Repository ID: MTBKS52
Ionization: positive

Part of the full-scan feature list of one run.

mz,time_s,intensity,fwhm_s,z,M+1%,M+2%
771.209,310,9.7e2,4,1,39,11
353.084,315,6.4e2,3,1,21,3
859.189,316,4.0e2,3,1,40,-
496.136,317,9.1e1,4,-,-,-
493.110,318,4.6e3,2,-,-,-
494.126,318,1.8e3,3,-,-,-
495.140,318,4.3e2,4,-,-,-
1039.171,318,1.1e2,3,-,-,-
985.256,318,2.3e3,3,1,46,15
492.128,318,1.2e2,5,-,-,-
331.081,318,1.2e2,4,-,-,-
522.245,319,1.2e2,5,-,-,-
215.188,319,9.3e1,3,-,-,-
463.120,320,5.8e2,3,1,22,-
214.175,320,5.5e2,3,-,-,-
191.141,321,1.2e2,3,-,-,-
133.101,321,1.0e2,3,-,-,-
659.193,328,1.5e2,4,-,-,-
831.225,330,8.3e2,3,1,45,-
744.208,330,1.1e2,3,-,-,-
493.131,331,8.0e2,3,1,29,-
745.197,331,2.5e2,3,1,40,-
331.083,331,1.1e2,3,-,-,-
719.214,332,7.0e2,3,1,35,14
671.201,332,9.7e1,3,-,-,-
754.244,332,8.7e1,3,-,-,-
515.152,332,2.2e2,3,1,28,-
689.205,333,1.3e3,3,1,50,14
801.214,334,1.5e2,3,1,42,-
595.297,335,1.3e2,3,-,-,-
433.243,335,1.1e2,2,1,26,-
271.190,335,8.7e1,3,-,-,-
659.194,338,3.2e2,3,1,42,-
719.211,338,3.1e2,3,1,39,-
599.305,339,1.6e2,2,-,-,-
801.216,340,9.4e2,3,1,38,13
567.169,341,1.9e2,3,-,-,-
739.183,342,1.2e2,4,-,-,-
689.201,343,2.3e3,3,1,30,9
493.127,343,8.8e1,4,-,-,-
579.128,344,9.5e2,3,1,27,-
771.209,345,1.8e2,4,1,47,-
213.149,346,1.8e2,3,-,-,-
411.034,347,8.5e2,4,1,21,8
331.079,347,1.6e2,5,-,-,-
331.083,347,1.7e2,4,-,-,-
579.131,349,4.7e2,3,-,-,-
1123.316,349,9.2e1,3,-,-,-
745.190,350,8.6e1,2,-,-,-
557.164,350,3.9e2,2,1,34,-
113.964,352,9.9e1,107,-,-,-
775.205,354,3.4e2,4,1,38,-
329.980,354,9.7e1,3,-,-,-
745.191,359,1.0e2,3,1,31,-
211.131,360,2.7e2,3,1,18,-
282.055,360,9.1e1,3,-,-,-
699.188,363,3.0e2,3,1,39,13
469.109,363,1.1e2,3,-,-,-
158.961,363,1.1e2,27,-,-,-
775.202,364,3.3e2,3,1,41,-
141.959,365,1.0e2,99,-,-,-
689.204,368,1.6e2,5,1,54,-
689.203,378,1.1e2,3,-,-,-
430.125,379,2.6e2,3,-,-,-
179.141,379,1.5e2,3,-,-,-
669.174,381,1.2e2,3,-,-,-
158.959,382,1.1e2,5,-,-,-
761.223,384,1.7e3,3,1,36,10
557.160,384,7.8e2,3,1,32,9
796.258,384,3.8e2,3,1,39,-
801.215,384,1.5e2,3,-,-,-
873.171,384,1.2e2,4,-,-,-
547.289,385,1.2e2,3,-,-,-
419.096,389,1.4e2,3,-,-,-
549.301,397,1.9e2,3,1,35,-
599.303,420,2.5e2,3,-,-,-
557.159,421,9.7e1,4,-,-,-
497.142,421,1.5e2,3,-,-,-
158.961,423,1.3e2,45,-,-,-
714.063,424,1.1e2,3,-,-,-
527.150,427,9.2e2,3,1,31,-
710.364,429,2.0e3,3,1,71,20
713.372,429,7.2e2,3,1,35,-
276.203,429,3.7e2,3,1,13,-
352.220,429,2.0e2,2,-,-,-
708.369,429,1.5e2,3,-,-,-
679.437,429,1.3e2,4,-,-,-
621.430,429,1.3e2,3,-,-,-
213.148,429,1.2e2,3,-,-,-
709.382,429,1.0e2,4,-,-,-
311.223,429,1.0e2,4,-,-,-
1091.502,429,9.9e1,3,-,-,-
235.170,429,9.3e1,4,-,-,-
196.143,429,8.7e1,4,-,-,-
351.210,430,6.8e2,3,-,-,-
294.214,430,2.6e2,3,-,-,-
383.151,430,2.0e2,4,-,-,-
149.131,430,1.7e2,3,-,-,-
385.153,430,1.3e2,4,-,-,-
266.058,430,1.3e2,5,-,-,-
716.375,430,1.2e2,3,-,-,-
487.345,430,1.2e2,2,1,37,-
177.127,430,1.1e2,3,-,-,-
367.186,430,1.1e2,4,-,-,-
195.135,430,4.4e2,4,-,-,-
364.132,430,2.5e2,5,1,34,-
557.159,431,9.9e1,4,1,36,-
497.142,432,1.5e2,3,1,27,-
527.149,438,6.5e2,4,-,-,-
528.160,438,1.8e2,4,-,-,-
510.186,451,1.7e2,2,-,-,-
165.125,452,2.3e2,4,-,-,-
147.115,452,1.8e2,4,1,14,-
323.081,452,1.4e2,4,1,35,-
714.395,455,1.9e3,3,1,69,22
507.363,455,2.4e2,3,-,-,-
149.132,455,2.1e2,3,-,-,-
385.167,455,2.0e2,4,-,-,-
266.059,455,1.4e2,5,-,-,-
712.402,455,1.3e2,3,-,-,-
683.464,455,1.3e2,2,-,-,-
720.407,455,1.0e2,3,1,66,-
348.275,455,9.2e1,3,-,-,-
625.463,455,8.8e1,3,-,-,-
196.142,455,8.7e1,3,-,-,-
1098.553,455,8.5e1,3,1,54,-
295.221,456,9.6e2,3,-,-,-
277.212,456,6.4e2,3,1,24,2
717.403,456,6.4e2,3,1,36,-
353.227,456,6.2e2,3,-,-,-
195.133,456,5.8e2,4,-,-,-
296.229,456,2.3e2,4,-,-,-
213.148,456,1.9e2,3,1,13,-
307.085,456,1.8e2,4,1,21,-
354.235,456,1.6e2,4,-,-,-
387.165,456,1.5e2,4,-,-,-
177.125,456,1.2e2,5,-,-,-
159.116,456,1.1e2,4,-,-,-
489.355,456,9.9e1,3,-,-,-
598.313,460,1.3e2,4,-,-,-
238.064,461,1.9e2,6,-,-,-
599.318,461,1.1e2,3,-,-,-
269.082,461,2.9e2,4,-,-,-
162.137,461,1.7e2,4,-,-,-
749.298,461,1.6e2,3,-,-,-
480.241,461,1.3e2,4,-,-,-
482.224,462,1.7e3,3,-,-,-
483.232,462,9.9e2,3,-,-,-
179.131,462,8.8e2,2,-,-,-
485.238,462,4.6e2,3,1,28,47
197.150,462,4.5e2,3,1,16,-
271.084,462,2.4e2,4,1,16,46
180.145,462,2.2e2,4,1,11,-
452.218,462,1.3e2,3,-,-,-
133.101,462,1.3e2,4,-,-,-
119.085,462,1.3e2,3,1,17,-
137.131,462,1.2e2,4,1,14,-
135.116,462,1.1e2,4,-,-,-
484.243,462,2.4e2,5,-,-,-
750.300,462,1.3e2,3,-,-,-
279.090,463,1.6e2,4,-,-,-
141.959,471,1.4e2,44,-,-,-
158.962,471,1.2e2,16,-,-,-
549.300,477,1.1e3,4,1,29,8
638.235,477,3.7e2,4,1,60,-
531.292,477,2.3e2,4,1,34,-
607.302,477,1.1e2,4,-,-,-
283.241,477,1.1e2,4,-,-,-
257.226,477,1.0e2,4,-,-,-
567.312,477,5.5e2,3,1,32,8
301.251,477,2.9e2,4,1,27,-
513.280,477,1.1e2,4,1,27,-
547.286,478,1.0e2,4,-,-,-
636.224,478,9.2e1,3,-,-,-
158.961,497,1.3e2,33,-,-,-
113.964,501,1.0e2,95,-,-,-
141.959,510,1.3e2,106,-,-,-
158.961,519,1.2e2,114,-,-,-
536.331,524,1.1e2,4,1,33,-
275.201,533,1.6e2,5,-,-,-
536.332,535,1.0e2,5,-,-,-
418.221,546,1.3e2,6,-,-,-
474.245,547,1.7e2,5,1,32,-
409.163,547,1.3e2,5,1,25,-
267.120,547,1.1e2,7,-,-,-
387.172,547,1.4e3,5,-,-,-
388.182,547,4.0e2,5,-,-,-
466.221,547,2.8e2,3,1,35,-
404.206,547,2.4e2,4,1,33,-
105.069,547,2.1e2,5,1,16,-
474.250,547,1.6e2,5,1,33,-
121.065,547,1.5e2,5,-,-,-
790.372,547,1.2e2,4,1,45,-
486.094,547,9.1e1,5,-,-,-
267.126,548,1.2e2,5,-,-,-
432.238,548,1.2e2,7,-,-,-
113.964,560,1.1e2,137,-,-,-
141.958,560,1.2e2,5,-,-,-
183.080,593,1.0e2,4,-,-,-
415.211,605,1.5e2,3,1,21,-
